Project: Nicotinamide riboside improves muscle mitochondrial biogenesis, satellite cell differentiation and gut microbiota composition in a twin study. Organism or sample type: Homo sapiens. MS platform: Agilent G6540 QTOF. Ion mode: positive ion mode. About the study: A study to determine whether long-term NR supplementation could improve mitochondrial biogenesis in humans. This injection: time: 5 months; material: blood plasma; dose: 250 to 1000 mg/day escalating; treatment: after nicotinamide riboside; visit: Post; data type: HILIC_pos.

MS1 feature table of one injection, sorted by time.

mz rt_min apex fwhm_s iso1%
210.157 7.14 4.0e2 4 -
193.142 7.15 6.9e2 37 -
378.321 7.15 4.5e2 8 -
265.013 7.15 4.0e2 2 -
428.337 7.16 4.7e2 24 -
312.326 7.16 4.4e2 18 -
226.159 7.17 7.7e2 7 -
227.172 7.17 6.1e2 12 -
213.197 7.17 5.1e2 7 -
565.564 7.17 4.4e2 8 -
384.403 7.18 6.7e2 4 -
90.935 7.18 4.6e2 9 -
103.050 7.18 4.2e2 18 -
409.371 7.19 4.0e2 17 -
377.325 7.21 6.0e2 19 -
279.159 7.21 6.0e2 10 -
199.128 7.21 5.9e2 5 -
195.148 7.21 3.8e2 7 -
358.093 7.21 3.7e2 4 -
437.342 7.21 3.7e2 4 -
425.363 7.22 5.2e2 4 -
367.989 7.22 4.9e2 6 -
537.533 7.23 7.9e2 7 -
225.132 7.23 7.2e2 9 -
336.322 7.23 7.0e2 22 -
266.222 7.23 4.0e2 4 -
541.448 7.23 4.0e2 7 -
223.217 7.24 6.2e2 8 -
174.957 7.25 4.8e2 10 -
369.000 7.26 5.7e2 7 -
658.508 7.26 5.4e2 30 -
312.361 7.26 4.4e2 5 -
157.133 7.26 4.0e2 14 -
391.341 7.27 5.9e2 2 -
123.056 7.27 4.5e2 9 -
111.055 7.27 4.3e2 11 -
226.179 7.28 4.4e2 6 -
84.080 7.29 1.5e3 2 -
169.095 7.29 7.1e2 4 -
316.321 7.29 4.0e2 12 -
129.102 7.30 8.4e2 4 -
493.122 7.30 5.4e2 2 -
322.286 7.30 4.9e2 10 -
514.097 7.30 4.4e2 3 -
210.161 7.30 4.1e2 11 -
247.037 7.31 5.0e2 4 -
437.349 7.31 4.7e2 6 -
243.288 7.31 4.7e2 14 -
358.368 7.31 4.5e2 13 -
239.149 7.33 4.7e2 10 -
377.327 7.33 4.4e2 6 -
378.323 7.33 4.2e2 7 -
166.122 7.33 4.2e2 9 -
162.125 7.33 3.9e2 16 -
483.409 7.34 6.2e2 16 -
413.264 7.34 5.6e2 15 -
513.417 7.34 4.4e2 7 -
115.086 7.35 2.0e3 3 -
141.959 7.35 1.3e3 16 -
272.234 7.35 4.7e2 15 -
193.141 7.35 4.3e2 5 -
199.129 7.36 7.9e2 10 -
279.159 7.37 5.4e2 14 -
312.361 7.37 4.2e2 3 -
64.016 7.38 1.1e3 14 -
266.223 7.38 6.1e2 12 -
709.515 7.38 4.0e2 5 -
437.345 7.38 3.9e2 12 -
351.329 7.38 3.7e2 3 -
182.985 7.39 1.6e3 12 -
174.955 7.39 4.9e2 5 -
227.152 7.39 4.1e2 2 -
273.250 7.40 4.0e2 3 -
112.039 7.40 3.9e2 10 -
339.345 7.41 2.0e3 76 21
413.266 7.41 6.7e2 10 -
195.187 7.41 3.8e2 12 -
675.674 7.42 4.5e2 23 -
208.134 7.44 6.0e2 7 -
210.160 7.45 4.8e2 7 -
276.118 7.46 1.1e3 2 -
584.470 7.46 4.1e2 6 -
167.013 7.47 9.1e2 9 -
350.326 7.47 8.8e2 29 -
172.957 7.47 7.3e2 12 -
212.144 7.47 6.6e2 9 -
244.191 7.49 7.9e2 9 -
226.180 7.49 6.7e2 6 -
157.133 7.50 3.9e2 15 -
239.150 7.51 6.6e2 8 -
237.232 7.52 7.4e2 8 -
139.050 7.52 5.3e2 7 -
158.963 7.52 4.2e2 13 -
124.040 7.53 4.8e2 5 -
181.134 7.53 4.5e2 8 -
229.198 7.54 8.1e2 7 -
203.063 7.54 6.7e2 11 -
359.006 7.54 6.2e2 2 -
174.123 7.54 4.2e2 7 -
355.011 7.55 1.9e3 2 -
181.988 7.55 4.5e2 6 -
357.010 7.56 9.7e2 3 -
212.147 7.56 5.3e2 8 -
584.475 7.56 5.2e2 9 -
358.011 7.56 4.2e2 3 -
103.050 7.57 4.1e2 6 -
311.315 7.58 4.9e2 5 -
141.007 7.58 4.8e2 4 -
377.326 7.58 4.7e2 21 -
197.990 7.59 9.8e2 4 -
112.006 7.59 5.9e2 3 -
208.131 7.59 4.7e2 8 -
439.386 7.59 4.5e2 13 -
110.009 7.60 2.1e3 5 -
239.016 7.60 9.5e2 5 -
223.989 7.60 7.5e2 6 -
145.076 7.60 6.3e2 14 -
111.010 7.60 4.9e2 3 -
241.014 7.60 3.9e2 4 -
382.379 7.61 1.2e3 9 -
350.015 7.61 1.0e3 4 -
137.071 7.61 6.1e2 18 -
409.370 7.61 4.5e2 12 -
165.113 7.62 3.8e2 6 -
279.162 7.63 4.7e2 6 -
199.129 7.64 7.4e2 18 -
226.163 7.64 5.9e2 5 -
483.408 7.64 5.5e2 18 -
147.984 7.64 4.4e2 4 -
212.144 7.65 4.8e2 7 -
266.224 7.65 4.4e2 12 -
428.337 7.67 6.5e2 10 -
213.197 7.67 3.9e2 4 -
370.999 7.68 1.3e3 4 -
312.325 7.69 7.1e2 7 -
372.997 7.69 6.7e2 4 -
565.566 7.69 4.8e2 31 -
675.679 7.69 3.7e2 9 -
276.197 7.70 8.3e2 22 -
193.142 7.70 5.9e2 20 -
147.054 7.70 3.8e2 3 -
308.292 7.71 5.1e2 8 -
658.509 7.71 4.5e2 9 -
103.050 7.71 4.2e2 7 -
152.118 7.72 5.7e2 44 -
395.357 7.72 4.6e2 24 -
325.202 7.72 4.3e2 16 -
308.295 7.73 6.2e2 6 -
184.985 7.73 4.6e2 19 -
251.185 7.73 4.0e2 15 -
139.123 7.74 1.2e3 44 -
203.063 7.74 9.6e2 6 -
380.334 7.74 7.3e2 6 -
123.055 7.74 6.0e2 8 -
125.986 7.76 6.5e2 11 -
380.339 7.77 6.9e2 9 -
347.016 7.78 6.5e2 21 -
148.111 7.78 3.9e2 7 -
226.182 7.79 5.9e2 7 -
226.159 7.79 5.8e2 10 -
266.221 7.80 4.0e2 9 -
413.264 7.80 4.0e2 6 -
272.230 7.81 6.7e2 11 -
384.401 7.81 5.4e2 39 -
172.956 7.83 5.8e2 17 -
195.186 7.83 5.7e2 17 -
242.221 7.83 4.4e2 9 -
137.071 7.83 4.2e2 13 -
199.135 7.83 4.2e2 6 -
145.077 7.83 4.0e2 6 -
227.174 7.84 6.3e2 13 -
312.363 7.84 4.4e2 14 -
147.054 7.85 4.0e2 5 -
513.415 7.85 3.8e2 6 -
336.323 7.86 6.7e2 21 -
123.084 7.88 8.7e2 14 -
210.158 7.88 3.9e2 11 -
437.344 7.89 6.8e2 22 -
139.050 7.89 5.2e2 11 -
229.199 7.89 4.6e2 18 -
435.321 7.90 9.1e2 39 -
168.123 7.90 4.3e2 2 -
385.352 7.90 3.7e2 12 -
346.007 7.91 4.3e2 5 -
199.129 7.92 8.4e2 12 -
193.140 7.92 6.7e2 3 -
143.117 7.92 5.9e2 12 -
212.142 7.92 5.6e2 13 -
111.055 7.92 5.4e2 19 -
384.399 7.92 4.2e2 4 -
276.197 7.93 9.7e2 7 -
202.997 7.93 5.2e2 7 -
358.092 7.93 4.6e2 4 -
225.130 7.93 4.5e2 24 -
282.279 7.93 3.8e2 6 -
366.908 7.94 1.4e3 3 -
382.881 7.94 1.3e3 4 -
352.925 7.94 3.9e2 3 -
111.091 7.94 3.6e2 7 -
675.675 7.95 1.1e3 3 49
